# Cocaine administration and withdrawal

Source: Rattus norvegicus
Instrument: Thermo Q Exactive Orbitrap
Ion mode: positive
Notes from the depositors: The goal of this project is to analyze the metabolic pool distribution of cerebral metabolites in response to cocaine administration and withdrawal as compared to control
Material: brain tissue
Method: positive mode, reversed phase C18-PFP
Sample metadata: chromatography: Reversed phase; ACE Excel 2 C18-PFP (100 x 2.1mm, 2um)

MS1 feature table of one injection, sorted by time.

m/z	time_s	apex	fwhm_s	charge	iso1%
253.0	31	2.8e4	4	-	-
332.3	32	4.7e4	2	-	-
437.9	32	4.2e4	4	-	-
430.2	32	4.1e4	2	-	-
254.9	32	3.4e4	3	-	-
431.3	32	3.3e4	3	-	-
387.9	32	2.7e4	3	-	-
318.8	32	2.6e4	3	-	-
308.3	32	5.4e4	4	-	-
247.9	32	4.9e4	4	-	-
302.9	32	3.8e4	4	-	-
647.5	32	3.5e4	2	-	-
423.8	32	3.4e4	3	-	-
648.8	32	3.1e4	3	-	-
254.0	32	2.8e4	3	-	-
445.1	32	2.7e4	3	-	-
305.7	33	7.3e4	2	-	-
403.5	33	6.3e4	2	-	-
184.2	33	5.5e4	2	-	-
432.1	33	5.3e4	2	-	-
120.2	33	5.1e4	3	-	-
177.0	33	4.9e4	4	-	-
235.9	33	4.7e4	4	-	-
262.7	33	4.5e4	4	-	-
487.5	33	4.3e4	3	-	-
559.8	33	3.9e4	2	-	-
439.1	33	3.9e4	3	-	-
608.1	33	3.9e4	2	-	-
584.9	33	3.7e4	3	-	-
249.9	33	3.6e4	4	-	-
417.2	33	3.5e4	4	-	-
418.2	33	3.4e4	2	-	-
669.9	33	3.3e4	3	-	-
513.0	33	3.3e4	5	-	-
324.8	33	3.2e4	3	-	-
696.7	33	3.1e4	3	-	-
486.6	33	2.9e4	3	-	-
523.7	33	2.9e4	3	-	-
454.5	33	2.8e4	4	-	-
427.6	33	2.7e4	3	-	-
